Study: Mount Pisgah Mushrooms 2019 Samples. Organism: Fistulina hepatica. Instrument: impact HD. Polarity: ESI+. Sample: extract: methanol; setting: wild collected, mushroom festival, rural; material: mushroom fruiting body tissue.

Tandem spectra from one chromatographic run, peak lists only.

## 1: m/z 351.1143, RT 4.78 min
strong (>30%): 115.0292 91.0267 116.0367 144.0349 202.0608 117.0446 145.0424 141.0478 245.0816
medium (5-30%): 129.0461 131.0621 231.0656 155.0394 203.0676

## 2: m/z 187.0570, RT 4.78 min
strong (>30%): 115.0292 91.0266
medium (5-30%): 116.0362 128.0383 144.0358 129.0457 141.0479 145.0419 187.0558 127.0310 131.0646 159.0582 103.0287
weak (<5%): 155.0382

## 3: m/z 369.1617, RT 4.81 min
strong (>30%): 165.0497 189.0513 178.0586 203.0678 202.0604 191.0667 190.0589 179.0652 215.0688 152.0405 153.0481 115.0292 166.0560
medium (5-30%): 192.0737

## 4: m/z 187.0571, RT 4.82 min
strong (>30%): 115.0302 91.0257 128.0389 147.0228 116.0357
medium (5-30%): 105.0422 144.0348 159.0595 157.0436 141.0469 145.0439 155.0389 129.0433 117.0430

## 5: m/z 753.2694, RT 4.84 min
strong (>30%): 387.1132 388.1167
medium (5-30%): 389.1271 385.0974 386.1011
weak (<5%): 390.1313

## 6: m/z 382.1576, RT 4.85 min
strong (>30%): 202.0603 215.0687 189.0516 203.0676 115.0293 178.0583 128.0382 91.0264 190.0584 227.0688 228.0771 165.0495 116.0364
medium (5-30%): 145.0422

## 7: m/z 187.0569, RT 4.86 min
strong (>30%): 115.0293 91.0265 116.0364
medium (5-30%): 128.0384 144.0350 129.0462 145.0427 155.0395 141.0480 117.0440 159.0592 187.0557
weak (<5%): 157.0444 131.0616

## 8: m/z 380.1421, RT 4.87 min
strong (>30%): 202.0608 215.0689 189.0517 115.0294 203.0674 227.0697 228.0775 91.0268 178.0585 116.0368 165.0495 226.0623 190.0582 144.0348

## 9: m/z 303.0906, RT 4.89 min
strong (>30%): 202.0606 215.0692 203.0675 228.0773 189.0518 227.0700 229.0846 226.0620 178.0583 165.0496
medium (5-30%): 231.0654 190.0583 191.0670 239.0702

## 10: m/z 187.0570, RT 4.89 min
strong (>30%): 115.0290 91.0266 116.0358
medium (5-30%): 128.0380 144.0349 129.0465 145.0422 141.0466 187.0562 159.0609 155.0388 131.0262 131.0619 117.0437

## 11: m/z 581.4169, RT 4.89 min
strong (>30%): 581.4164
weak (<5%): 164.0611 337.2662 259.1531 248.1228

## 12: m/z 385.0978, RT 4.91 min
strong (>30%): 202.0612 385.0971 115.0299 203.0668 215.0679 189.0515 227.0692 228.0763 226.0632 91.0266 190.0590 165.0504 178.0587 239.0719

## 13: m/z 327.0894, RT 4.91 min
strong (>30%): 215.0694 202.0605 226.0620 227.0687 216.0741 239.0702
medium (5-30%): 115.0297 268.0996 241.0867 203.0648 228.0730 133.0786 91.0261 240.0778

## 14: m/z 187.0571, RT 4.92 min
strong (>30%): 115.0295 91.0261
medium (5-30%): 116.0378 144.0355 129.0443 128.0394 103.0281 145.0411 127.0291 159.0582 155.0378 158.0539 117.0420 157.0441

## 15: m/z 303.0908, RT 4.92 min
strong (>30%): 202.0605 215.0697 203.0675 228.0774 189.0516 227.0691 165.0492 229.0852 178.0589 226.0620
medium (5-30%): 190.0588 231.0659 204.0750 239.0700

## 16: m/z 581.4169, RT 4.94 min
strong (>30%): 581.4169
weak (<5%): 563.4103

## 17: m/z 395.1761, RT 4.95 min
strong (>30%): 395.1755 393.1588
medium (5-30%): 359.9279 361.9261 128.0393 115.0294 153.0480 129.0439 103.0271 155.0642 393.1948 165.0495 91.0271 131.0258

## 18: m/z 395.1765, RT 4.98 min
strong (>30%): 395.1770
medium (5-30%): 128.0374 296.2834 115.0302 359.9275 155.0625 154.0553 129.0473 335.1806 361.9259 141.0484 153.0485 215.0693 147.0224

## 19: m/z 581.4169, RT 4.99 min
strong (>30%): 581.4164
weak (<5%): 579.4004 248.1228 164.0607

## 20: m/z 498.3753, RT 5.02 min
strong (>30%): 236.1344 498.3756
medium (5-30%): 237.1377 480.3644
weak (<5%): 481.3680 144.0798

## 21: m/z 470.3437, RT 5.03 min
strong (>30%): 208.1008 162.0914 116.0458 470.3441
medium (5-30%): 209.1072 70.0349 172.0794 378.2918 337.1960 236.1353 337.2663 424.3366 144.0803 215.0689

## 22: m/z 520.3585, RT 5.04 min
strong (>30%): 433.2872
medium (5-30%): 434.2908 520.3578 417.2916 418.2943
weak (<5%): 435.2938

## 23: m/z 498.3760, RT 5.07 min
strong (>30%): 236.1344 498.3755
medium (5-30%): 237.1380 480.3642
weak (<5%): 144.0800 481.3680

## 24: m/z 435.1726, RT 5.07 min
strong (>30%): 435.1719
medium (5-30%): 433.1559 337.2641 154.9892
weak (<5%): 98.9574 263.2236 95.0584 109.0754 338.2672 245.2126 81.0407 173.0011 245.0645 373.1328

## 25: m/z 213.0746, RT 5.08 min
strong (>30%): 152.0408 153.0475 128.0385
medium (5-30%): 165.0491 115.0292 141.0472 155.0386 129.0452 167.0647 142.0550 139.0314 154.0550 169.0453 127.0304

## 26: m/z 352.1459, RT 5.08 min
strong (>30%): 152.0405 153.0482 165.0498 179.0655 178.0583 128.0385 203.0672
medium (5-30%): 191.0673 167.0650 202.0603 205.0831 193.0825 192.0739 166.0562

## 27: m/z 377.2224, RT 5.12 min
strong (>30%): 377.2218
medium (5-30%): 313.1680 345.1921
weak (<5%): 153.0468 128.0378 154.0551 129.0442 91.0264 142.0568 346.1954 215.0697 314.1732 203.0711 115.0284

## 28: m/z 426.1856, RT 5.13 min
strong (>30%): 203.0679 202.0604 191.0669 215.0693 190.0589 204.0748 219.0640 229.0851 228.0774 178.0586 189.0518 165.0499 205.0830 179.0660

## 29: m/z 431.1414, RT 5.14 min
strong (>30%): 431.1404 429.1252
medium (5-30%): 243.0485 215.0699 203.0673 202.0605 245.0644 115.0292 191.0669
weak (<5%): 371.1179 190.0581 216.0755 91.0267 165.0493

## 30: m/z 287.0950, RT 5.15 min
strong (>30%): 202.0605 215.0692 189.0514 203.0676 226.0618 227.0693 216.0753 287.0947
medium (5-30%): 228.0769 188.0434 239.0706 241.0862 190.0576 245.0459

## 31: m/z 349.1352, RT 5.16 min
strong (>30%): 202.0604 215.0694 203.0673 216.0756
medium (5-30%): 245.0811 191.0675 226.0622 217.0837 189.0520 190.0589 165.0495 178.0588 231.0656 228.0762

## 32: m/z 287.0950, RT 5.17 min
strong (>30%): 227.0691 202.0606 226.0620 228.0768 213.0531 215.0688 239.0708 189.0515 203.0664
medium (5-30%): 229.0837 214.0589 255.0663 216.0748 256.0732

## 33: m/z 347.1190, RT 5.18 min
strong (>30%): 115.0293 91.0265 202.0601 215.0690 203.0677
medium (5-30%): 239.0708 145.0427 216.0766 229.0855 228.0760 189.0510 116.0364 226.0630 227.0695

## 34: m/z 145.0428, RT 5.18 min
strong (>30%): 115.0291 91.0263
medium (5-30%): 116.0341 128.0260 89.0103 102.0203 92.0306 65.0081 77.0100
weak (<5%): 145.0446 127.0278

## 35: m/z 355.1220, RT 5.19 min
strong (>30%): 202.0604 355.1226 215.0694 239.0710 91.0270 227.0688 115.0294 203.0668 240.0788 241.0870 228.0782 226.0631 216.0761
medium (5-30%): 165.0499

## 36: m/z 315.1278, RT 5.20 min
strong (>30%): 202.0607 215.0693 203.0670 229.0855 241.0862 228.0783
medium (5-30%): 216.0762 227.0694 239.0710 257.1192 165.0497 217.0839 243.1018 242.0944

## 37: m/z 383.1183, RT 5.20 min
strong (>30%): 383.1181 153.0463 152.0405
medium (5-30%): 115.0287 128.0386 154.0497 165.0488 166.0551 373.1061 374.1046 356.0895 145.0434 167.0607 91.0263

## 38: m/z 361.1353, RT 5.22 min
strong (>30%): 131.0258 152.0407 153.0482 103.0279 165.0492
medium (5-30%): 128.0389 359.1161 154.0542 115.0294 166.0565 167.0658 129.0453 141.0475 215.0697

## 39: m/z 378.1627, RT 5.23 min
strong (>30%): 152.0406 153.0478 131.0262 165.0504
medium (5-30%): 128.0390 167.0642 154.0538 166.0568 103.0275 141.0472 129.0459 157.0792 142.0558 169.0440

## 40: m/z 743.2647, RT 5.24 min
strong (>30%): 599.5023 600.5057
medium (5-30%): 601.5085 263.2241 337.2647 306.2684 383.1170
weak (<5%): 95.0585 123.0933

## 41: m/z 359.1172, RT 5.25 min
strong (>30%): 359.1168 131.0257 357.1009 153.0484 152.0403
medium (5-30%): 103.0279 128.0377 115.0292 165.0495 203.0679 215.0694 155.0401 229.0805 204.0741

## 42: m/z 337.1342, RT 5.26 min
strong (>30%): 115.0292 131.0257 91.0267 116.0366 203.0682 141.0472 103.0276 144.0350 145.0416 204.0755
medium (5-30%): 129.0462 202.0594 228.0773 117.0451

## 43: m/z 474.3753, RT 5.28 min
strong (>30%): 236.1345 474.3751
medium (5-30%): 456.3645 237.1380
weak (<5%): 144.0799 457.3675

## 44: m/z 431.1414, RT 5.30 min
strong (>30%): 431.1404 429.1252
medium (5-30%): 189.0523 202.0603 128.0386 215.0688 203.0655
weak (<5%): 190.0589 178.0591 191.0654 216.0750 165.0486 179.0632 192.0723

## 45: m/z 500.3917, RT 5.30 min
strong (>30%): 236.1346 500.3914
medium (5-30%): 237.1378 482.3807
weak (<5%): 483.3842 144.0799

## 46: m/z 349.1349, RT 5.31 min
strong (>30%): 202.0605 215.0695 189.0517 203.0677 178.0584 190.0585 216.0759 165.0495 231.0649 191.0669 179.0653
medium (5-30%): 207.0630 287.0947 219.0638

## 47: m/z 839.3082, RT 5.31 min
strong (>30%): 429.1255 430.1290
medium (5-30%): 431.1362
weak (<5%): 432.1416

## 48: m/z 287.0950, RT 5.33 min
strong (>30%): 202.0604 227.0695 226.0623 228.0776 256.0744 189.0515 215.0692 229.0839 203.0662 239.0705
medium (5-30%): 213.0534 257.0805 216.0757 190.0576

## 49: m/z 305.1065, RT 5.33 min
strong (>30%): 215.0696 203.0677 202.0605 178.0585 189.0514 229.0844 165.0495 228.0773 231.0648 204.0752 190.0591 227.0702 257.0822 179.0654

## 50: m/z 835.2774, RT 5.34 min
strong (>30%): 427.1095 429.1246 428.1137
medium (5-30%): 430.1278 431.1381

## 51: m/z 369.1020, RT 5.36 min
strong (>30%): 369.1012 215.0691 202.0603
medium (5-30%): 203.0669 216.0757 115.0290 189.0515 145.0427 91.0262 178.0578 226.0622 116.0354 165.0491 229.0848

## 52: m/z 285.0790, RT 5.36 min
strong (>30%): 215.0694 202.0605 226.0621 227.0694
medium (5-30%): 216.0759 203.0664 228.0772 189.0517 239.0715 256.0739 241.0865 243.0649 217.0835 213.0536

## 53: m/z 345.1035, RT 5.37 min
strong (>30%): 202.0604 215.0688 203.0671 227.0691 226.0628 228.0760 189.0520
medium (5-30%): 239.0704 229.0846 216.0765 190.0587 231.0643 217.0838 240.0761

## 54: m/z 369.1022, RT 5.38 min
strong (>30%): 369.1008 202.0613 215.0685 203.0661 226.0629 115.0291 216.0756
medium (5-30%): 91.0268 190.0576 128.0383 191.0671 239.0704 155.0396 229.0857

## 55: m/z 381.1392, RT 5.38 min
strong (>30%): 381.1400 91.0268 115.0287
medium (5-30%): 203.0691 294.1143 308.1312 191.0662 295.1201 116.0348 296.1328 202.0648 309.1388 280.0998 253.0850

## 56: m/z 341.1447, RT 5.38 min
strong (>30%): 239.0710 253.0864 252.0794 228.0776 202.0600 265.0887 241.0864 215.0688 229.0852 203.0670 227.0701 267.1036 240.0773 266.0957

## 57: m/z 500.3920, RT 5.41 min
strong (>30%): 236.1346 500.3918
medium (5-30%): 237.1386 482.3828 498.3744 337.1978 144.0796
weak (<5%): 319.1820 483.3837

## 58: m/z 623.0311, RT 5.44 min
strong (>30%): 623.0316 540.0041 477.9857
medium (5-30%): 558.0145 393.9651 475.9904 455.9831 541.0055 415.9679 331.9433 413.9702 351.9519 457.9804
weak (<5%): 289.9311

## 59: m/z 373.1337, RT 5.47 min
strong (>30%): 152.0406 153.0478 165.0505
medium (5-30%): 128.0390 373.1328 141.0484 178.0583 115.0291 167.0647 91.0276 155.0374 155.0632 250.1600 113.0121

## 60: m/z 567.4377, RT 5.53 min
strong (>30%): 567.4374
medium (5-30%): 565.4221
weak (<5%): 133.0638
